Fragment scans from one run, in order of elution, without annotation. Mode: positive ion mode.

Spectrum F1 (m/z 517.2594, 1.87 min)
105.0692:5% / 119.0847:38% / 133.0644:4% / 293.0985:5% /
383.1840:9% / 397.2015:4% / 456.9395:4% / 457.2866:5% /
458.2896:15% / 517.2568:100%

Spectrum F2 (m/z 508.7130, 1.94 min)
184.0740:19% / 435.2365:10% / 451.2129:100% / 491.2826:10% /
492.2919:21% / 492.3362:52%

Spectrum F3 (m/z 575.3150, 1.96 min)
59.0625:9% / 184.0773:5% / 279.1649:5% / 297.2365:5% /
452.2245:6% / 473.2616:8% / 517.3646:3% / 532.3287:8% /
548.3019:4% / 575.3105:100%

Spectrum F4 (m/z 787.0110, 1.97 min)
473.2630:23% / 532.3354:100% / 533.3387:13% / 787.0086:18%

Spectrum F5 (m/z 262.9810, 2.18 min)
59.0532:5% / 82.9967:12% / 104.9947:51% / 121.0287:5% /
128.9548:5% / 135.0800:8% / 143.0549:7% / 204.9426:3% /
262.9836:100%

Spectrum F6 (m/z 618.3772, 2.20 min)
88.1125:28% / 618.3785:100%

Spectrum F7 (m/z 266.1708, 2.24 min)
115.0752:2% / 122.0311:2% / 149.0227:36% / 150.0262:39% /
165.0027:3% / 206.0891:3% / 266.1720:100%

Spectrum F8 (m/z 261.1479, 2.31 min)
98.9755:100% / 99.9787:34% / 140.0003:28% / 140.9652:9% /
141.0042:22% / 141.0351:10% / 158.9973:12% / 159.0322:39% /
160.0347:29% / 201.0620:13%

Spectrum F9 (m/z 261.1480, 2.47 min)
98.9749:100% / 99.9780:20% / 140.0009:34% / 141.0042:22% /
141.0142:20% / 158.9963:24% / 159.0367:27% / 160.0329:15% /
177.0101:14% / 178.9567:13%

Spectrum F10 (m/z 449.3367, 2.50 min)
59.0615:100% / 449.3355:82%

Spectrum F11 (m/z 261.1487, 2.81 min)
98.9751:100% / 99.9781:13% / 116.9878:11% / 140.0006:23% /
141.0029:34% / 158.9958:16% / 159.0301:14% / 159.9989:9% /
178.0462:8% / 201.0615:19%

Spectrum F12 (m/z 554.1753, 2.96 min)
207.0319:8% / 223.0626:32% / 266.9990:19% / 281.0508:21% /
297.0806:5% / 355.0694:77% / 371.1014:100% / 519.1367:6% /
537.1487:8% / 554.1740:18%

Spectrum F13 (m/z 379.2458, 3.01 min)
214.9523:19% / 232.0753:4% / 232.9631:4% / 250.0864:5% /
256.9651:5% / 296.9543:5% / 319.0027:6% / 335.2542:8% /
336.9499:4% / 379.2448:100%

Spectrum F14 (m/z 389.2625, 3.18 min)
137.0181:14% / 302.9678:8% / 315.2274:81% / 329.2444:5% /
372.3112:4% / 389.2627:100%

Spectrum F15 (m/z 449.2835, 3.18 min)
59.0626:8% / 104.9914:9% / 315.2253:7% / 367.2811:100% /
389.2626:25% / 449.2817:36%

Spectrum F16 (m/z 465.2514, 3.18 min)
74.0988:1% / 180.9794:1% / 213.0047:4% / 391.2077:14% /
404.9790:3% / 405.2256:6% / 409.2232:3% / 417.2087:3% /
423.2365:1% / 465.2474:100%

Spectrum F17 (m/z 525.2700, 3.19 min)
213.0044:6% / 367.2810:7% / 391.2105:20% / 409.2217:4% /
465.2498:100% / 525.2705:31%

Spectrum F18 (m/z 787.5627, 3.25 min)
309.2103:16% / 327.2223:8% / 383.2473:8% / 397.2925:7% /
443.2674:78% / 635.4935:11% / 653.5043:7% / 695.5172:11% /
727.5370:31% / 787.5623:100%

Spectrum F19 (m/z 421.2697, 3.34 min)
112.9998:21% / 169.0250:100% / 256.9639:9% / 256.9996:15% /
262.9819:6% / 275.0104:12% / 326.0396:4% / 338.9665:22% /
421.2705:96%

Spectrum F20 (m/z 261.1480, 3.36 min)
98.9738:100% / 99.9777:41% / 140.0005:46% / 141.0041:38% /
158.9967:24% / 159.0330:26% / 160.0053:48% / 160.0339:37% /
178.0493:22% / 201.0603:12%

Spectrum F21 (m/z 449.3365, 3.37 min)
59.0623:95% / 389.2529:4% / 449.3334:100%

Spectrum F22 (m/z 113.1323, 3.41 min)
69.0425:21% / 71.9428:65% / 85.0632:47% / 85.0795:24% /
94.9887:100% / 95.0603:50%

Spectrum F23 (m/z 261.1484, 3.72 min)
98.9753:100% / 99.9776:27% / 140.0010:37% / 141.0041:23% /
158.9957:17% / 159.0322:22% / 160.0001:27% / 160.0341:19% /
201.0333:9% / 201.0620:19%

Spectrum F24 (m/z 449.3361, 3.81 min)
59.0620:100% / 149.0245:9% / 449.3352:94%

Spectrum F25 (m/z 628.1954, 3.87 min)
223.0624:26% / 266.9980:16% / 281.0497:16% / 297.0813:9% /
341.0171:16% / 355.0690:89% / 371.1003:100% / 429.0885:15% /
445.1191:29% / 628.1931:54%

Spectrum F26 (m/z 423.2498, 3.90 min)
149.0235:2% / 172.9527:1% / 216.9434:1% / 227.0774:1% /
361.9762:1% / 362.8400:2% / 362.9327:1% / 365.1089:3% /
378.9623:3% / 423.2517:100%

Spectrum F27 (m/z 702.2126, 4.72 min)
223.0626:14% / 281.0500:16% / 297.0819:11% / 341.0168:24% /
355.0692:64% / 371.1003:62% / 429.0875:44% / 445.1194:45% /
667.1749:12% / 702.2118:100%

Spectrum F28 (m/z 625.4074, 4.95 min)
105.0699:18% / 119.0487:1% / 501.3263:1% / 519.3318:2% /
607.4034:2% / 623.3937:2% / 625.4091:100%

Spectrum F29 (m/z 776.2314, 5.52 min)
281.0506:16% / 297.0818:7% / 341.0164:16% / 355.0692:42% /
371.1003:46% / 429.0875:22% / 445.1196:24% / 503.1061:15% /
741.1943:17% / 776.2325:100%

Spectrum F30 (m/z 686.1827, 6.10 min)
223.0629:12% / 266.9987:8% / 281.0506:22% / 297.0821:12% /
299.0610:6% / 355.0693:75% / 371.1009:55% / 373.0792:7% /
429.0889:13% / 686.1827:100%

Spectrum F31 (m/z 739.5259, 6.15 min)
556.5063:62% / 680.4991:100%

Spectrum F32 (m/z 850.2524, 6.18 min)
281.0500:8% / 341.0167:9% / 355.0688:42% / 371.0996:33% /
429.0883:15% / 445.1191:19% / 503.1064:5% / 519.1381:4% /
815.2137:16% / 850.2502:100%

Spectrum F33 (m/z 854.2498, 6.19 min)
355.0681:9% / 356.0659:7% / 357.0682:14% / 358.0657:6% /
371.0995:6% / 372.0997:7% / 373.0987:12% / 447.1160:7% /
819.2116:18% / 854.2478:100%

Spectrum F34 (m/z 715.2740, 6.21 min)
184.0711:26% / 184.0780:6% / 264.2761:32% / 445.1990:100% /
463.2139:48% / 698.5406:46%

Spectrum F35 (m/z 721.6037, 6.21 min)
184.0727:21% / 185.0757:13% / 186.0773:14% / 187.0801:4% /
188.0812:1% / 703.5972:1% / 719.3177:2% / 721.6031:100%

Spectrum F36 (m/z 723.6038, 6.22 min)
510.5221:2% / 516.5115:1% / 534.5226:2% / 540.5309:16% /
664.5235:33% / 723.5981:100%

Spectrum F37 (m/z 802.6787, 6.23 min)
86.0972:6% / 223.9698:17% / 445.2027:30% / 463.2147:27% /
532.2310:58% / 579.5372:8% / 715.4556:100% / 739.5786:6% /
742.5945:16% / 802.6786:96%

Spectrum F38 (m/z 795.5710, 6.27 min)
262.0506:64% / 579.5382:3% / 795.5681:100%

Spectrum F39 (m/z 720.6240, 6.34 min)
184.0725:100% / 185.0759:43% / 186.0769:34% / 187.0803:5% /
702.5911:5%

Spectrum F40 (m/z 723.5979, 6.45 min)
510.5219:2% / 516.5142:1% / 534.5228:1% / 540.5322:13% /
664.5250:29% / 723.5991:100%

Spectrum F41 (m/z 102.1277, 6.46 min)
58.0663:7% / 60.0466:80% / 60.0832:29% / 102.1290:100%

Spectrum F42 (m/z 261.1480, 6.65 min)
98.9753:100% / 99.9775:28% / 139.9996:24% / 141.0055:23% /
141.0408:12% / 159.0322:17% / 159.9972:11% / 177.0450:19% /
201.0574:12% / 226.1819:24%

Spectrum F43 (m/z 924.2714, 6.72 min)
281.0500:6% / 341.0170:7% / 355.0693:29% / 371.1007:28% /
429.0881:24% / 445.1195:17% / 503.1071:4% / 519.1381:4% /
889.2321:15% / 924.2709:100%

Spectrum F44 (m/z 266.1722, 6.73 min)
121.0268:5% / 122.0309:6% / 149.0217:81% / 150.0258:100% /
206.0879:4% / 266.1718:67%

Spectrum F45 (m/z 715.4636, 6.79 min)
389.1774:1% / 445.2023:18% / 463.2117:13% / 524.4781:1% /
579.5272:1% / 617.4849:1% / 637.7542:1% / 713.1974:1% /
715.4610:100%

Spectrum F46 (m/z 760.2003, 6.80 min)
184.0720:40% / 223.0621:8% / 281.0495:9% / 299.0594:4% /
341.0178:4% / 355.0696:38% / 371.1001:41% / 429.0901:10% /
445.1178:5% / 760.2010:100%

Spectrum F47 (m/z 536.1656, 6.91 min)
147.0655:9% / 221.0842:9% / 281.0506:62% / 299.0608:19% /
326.9654:9% / 341.0193:8% / 415.0370:21% / 503.1067:26% /
519.1353:24% / 536.1639:100%

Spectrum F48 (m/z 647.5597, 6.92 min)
368.2375:1% / 495.4463:2% / 527.8869:2% / 591.3592:2% /
629.5262:1% / 629.5368:2% / 647.5579:100%

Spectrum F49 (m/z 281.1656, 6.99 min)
122.0315:5% / 149.0220:59% / 150.0254:85% / 151.0274:100% /
206.0903:7% / 207.0893:13% / 281.1662:14%

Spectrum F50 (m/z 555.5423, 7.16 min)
264.2657:18% / 265.2709:45% / 266.2736:30% / 267.2753:12% /
283.2815:6% / 517.5214:4% / 519.5236:8% / 535.5301:10% /
537.5336:100% / 555.5450:27%

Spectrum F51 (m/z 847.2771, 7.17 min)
547.4992:2% / 562.5045:3% / 562.9964:2% / 571.5089:36% /
572.0073:11% / 787.4494:2% / 844.5552:2% / 847.2703:100%

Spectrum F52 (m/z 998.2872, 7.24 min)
281.0509:5% / 341.0179:5% / 355.0701:20% / 371.1013:22% /
429.0889:16% / 445.1203:14% / 503.1078:8% / 519.1394:3% /
963.2531:12% / 998.2906:100%

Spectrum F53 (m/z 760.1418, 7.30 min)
492.3477:32% / 579.5315:100% / 601.5148:15% / 603.8996:11% /
628.2639:15% / 671.3088:13% / 715.4603:14% / 717.4634:13% /
739.0355:16% / 758.4935:14%

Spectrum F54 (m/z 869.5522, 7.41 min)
601.5168:5% / 725.5099:12% / 784.5824:67% / 869.5599:100%

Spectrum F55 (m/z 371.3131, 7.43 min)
101.0556:27% / 129.0531:100% / 129.0668:28% / 133.1026:11% /
147.0649:38% / 259.1862:21% / 266.9988:42% / 281.0491:17% /
355.0706:58% / 371.3136:41%

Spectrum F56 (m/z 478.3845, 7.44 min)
88.1128:100% / 149.0218:6% / 478.3901:22%

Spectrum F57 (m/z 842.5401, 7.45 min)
579.5350:3% / 601.5170:6% / 725.5090:12% / 784.5806:51% /
842.5406:100%

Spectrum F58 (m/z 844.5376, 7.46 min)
579.5381:3% / 601.5148:7% / 603.5357:2% / 725.5104:13% /
727.5182:4% / 784.5817:46% / 786.5848:14% / 844.5406:100%

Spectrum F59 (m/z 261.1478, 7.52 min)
98.9748:100% / 99.9786:36% / 116.9890:10% / 140.0026:24% /
141.0028:20% / 159.0325:23% / 160.0298:29% / 200.0275:9% /
201.0623:8% / 242.9718:7%

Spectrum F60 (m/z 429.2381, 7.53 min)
89.1124:1% / 102.1286:1% / 283.9727:1% / 296.2934:1% /
309.2121:1% / 309.2751:1% / 310.2793:3% / 310.2901:1% /
429.2404:100%

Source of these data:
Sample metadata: material: lipid standards; method: QTOF positive mode; run type: standard
Data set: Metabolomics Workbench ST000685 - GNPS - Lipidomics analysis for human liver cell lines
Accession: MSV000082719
